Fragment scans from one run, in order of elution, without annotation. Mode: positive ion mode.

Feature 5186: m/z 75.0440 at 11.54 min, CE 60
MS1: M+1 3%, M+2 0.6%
pic 74.9880 intensité 1, pic 75.0442 intensité 100, pic 75.0998 intensité 43

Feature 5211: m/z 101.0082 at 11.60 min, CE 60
pic 59.0493 intensité 100, pic 69.0699 intensité 30

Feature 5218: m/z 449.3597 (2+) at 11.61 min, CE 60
pic 70.9467 intensité 1, pic 71.0853 intensité 2, pic 90.9767 intensité 9, pic 112.3390 intensité 1, pic 136.0158 intensité 2, pic 158.9643 intensité 3, pic 179.0338 intensité 3, pic 207.0289 intensité 11, pic 209.0475 intensité 1, pic 222.6107 intensité 1, pic 309.2055 intensité 4, pic 325.5932 intensité 1, pic 337.2359 intensité 2, pic 449.3597 intensité 100, pic 846.4922 intensité 1

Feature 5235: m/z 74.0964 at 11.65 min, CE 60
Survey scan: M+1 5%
pic 74.0601 intensité 1, pic 74.0681 intensité 1, pic 74.0965 intensité 100

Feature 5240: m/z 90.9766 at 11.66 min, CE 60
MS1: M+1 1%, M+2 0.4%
pic 56.9499 intensité 28, pic 62.9819 intensité 100, pic 90.9769 intensité 42

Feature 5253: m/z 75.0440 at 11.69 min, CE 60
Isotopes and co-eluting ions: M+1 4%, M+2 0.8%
pic 74.9879 intensité 1, pic 75.0442 intensité 100, pic 75.0998 intensité 41

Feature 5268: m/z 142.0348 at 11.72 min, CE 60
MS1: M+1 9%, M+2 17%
pic 56.9424 intensité 10, pic 58.0654 intensité 4, pic 59.9305 intensité 4, pic 68.9823 intensité 20, pic 72.9372 intensité 7, pic 82.0137 intensité 10, pic 84.0809 intensité 4, pic 86.9928 intensité 57, pic 90.9477 intensité 3, pic 100.0244 intensité 61, pic 101.0086 intensité 4, pic 105.0034 intensité 100, pic 110.0092 intensité 6, pic 113.9638 intensité 7, pic 114.0914 intensité 4, pic 118.0350 intensité 23, pic 119.0191 intensité 15, pic 123.0140 intensité 22, pic 128.0193 intensité 47, pic 137.0298 intensité 4, pic 142.0348 intensité 4

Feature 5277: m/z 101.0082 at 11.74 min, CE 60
pic 59.0493 intensité 100, pic 69.0700 intensité 31

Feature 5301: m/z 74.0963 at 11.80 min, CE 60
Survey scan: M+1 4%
pic 74.0602 intensité 1, pic 74.0682 intensité 1, pic 74.0965 intensité 100

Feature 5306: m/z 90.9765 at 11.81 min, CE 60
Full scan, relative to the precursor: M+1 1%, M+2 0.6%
pic 62.9818 intensité 100

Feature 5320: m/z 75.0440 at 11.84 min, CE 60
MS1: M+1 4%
pic 74.9879 intensité 1, pic 75.0442 intensité 100, pic 75.0998 intensité 38

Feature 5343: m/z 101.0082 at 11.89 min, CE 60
pic 59.0493 intensité 100, pic 69.0699 intensité 30

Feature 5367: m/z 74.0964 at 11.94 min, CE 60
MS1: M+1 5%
pic 74.0602 intensité 1, pic 74.0682 intensité 1, pic 74.0965 intensité 100

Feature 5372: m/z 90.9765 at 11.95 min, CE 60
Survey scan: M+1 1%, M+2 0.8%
pic 60.9666 intensité 20, pic 62.9818 intensité 100, pic 90.9768 intensité 19

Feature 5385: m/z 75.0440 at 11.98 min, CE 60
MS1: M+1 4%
pic 74.9878 intensité 1, pic 75.0442 intensité 100, pic 75.0998 intensité 48

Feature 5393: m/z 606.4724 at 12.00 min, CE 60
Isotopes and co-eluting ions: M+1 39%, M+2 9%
pic 60.0810 intensité 100

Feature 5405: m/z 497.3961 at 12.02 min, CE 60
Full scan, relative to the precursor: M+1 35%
pic 62.9821 intensité 2, pic 75.8842 intensité 2, pic 90.9969 intensité 2, pic 118.9658 intensité 2, pic 119.1185 intensité 2, pic 361.2178 intensité 3, pic 497.3974 intensité 100

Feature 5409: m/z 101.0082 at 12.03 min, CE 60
pic 59.0493 intensité 100, pic 69.0699 intensité 31

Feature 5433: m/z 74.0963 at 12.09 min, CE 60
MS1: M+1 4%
pic 74.0602 intensité 1, pic 74.0682 intensité 1, pic 74.0965 intensité 100

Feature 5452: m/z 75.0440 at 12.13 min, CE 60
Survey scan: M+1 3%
pic 74.9879 intensité 1, pic 75.0442 intensité 100, pic 75.0689 intensité 1, pic 75.0998 intensité 51

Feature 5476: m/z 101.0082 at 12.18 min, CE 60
pic 59.0494 intensité 100, pic 69.0699 intensité 33

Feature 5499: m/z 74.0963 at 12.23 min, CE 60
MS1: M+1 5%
pic 74.0602 intensité 1, pic 74.0682 intensité 1, pic 74.0965 intensité 100

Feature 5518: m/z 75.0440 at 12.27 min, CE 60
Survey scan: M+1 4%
pic 74.9878 intensité 1, pic 75.0442 intensité 100, pic 75.0998 intensité 48

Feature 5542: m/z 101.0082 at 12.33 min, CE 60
pic 59.0494 intensité 100, pic 69.0699 intensité 30

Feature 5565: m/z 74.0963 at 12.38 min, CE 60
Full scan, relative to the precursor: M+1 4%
pic 74.0601 intensité 1, pic 74.0682 intensité 1, pic 74.0965 intensité 100

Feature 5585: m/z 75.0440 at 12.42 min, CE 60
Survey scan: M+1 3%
pic 74.9878 intensité 1, pic 75.0442 intensité 100, pic 75.0998 intensité 47

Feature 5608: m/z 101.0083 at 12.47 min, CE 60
pic 59.0494 intensité 100, pic 69.0699 intensité 31

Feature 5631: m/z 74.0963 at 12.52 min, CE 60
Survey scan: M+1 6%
pic 74.0602 intensité 1, pic 74.0682 intensité 1, pic 74.0965 intensité 100

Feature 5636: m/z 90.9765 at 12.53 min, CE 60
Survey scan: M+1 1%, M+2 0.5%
pic 62.9817 intensité 100, pic 72.9590 intensité 39, pic 90.9768 intensité 36

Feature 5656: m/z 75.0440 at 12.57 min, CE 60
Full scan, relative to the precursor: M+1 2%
pic 58.0652 intensité 1, pic 75.0442 intensité 100

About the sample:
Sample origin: Cormus domestica
Instrument: Thermo Q Exactive Orbitrap
Time: T2 (ripening stage 2)
Extract: ethanol:water 4:1
Material: fruit
Method: positive mode, data-dependent top5 MS2
Sample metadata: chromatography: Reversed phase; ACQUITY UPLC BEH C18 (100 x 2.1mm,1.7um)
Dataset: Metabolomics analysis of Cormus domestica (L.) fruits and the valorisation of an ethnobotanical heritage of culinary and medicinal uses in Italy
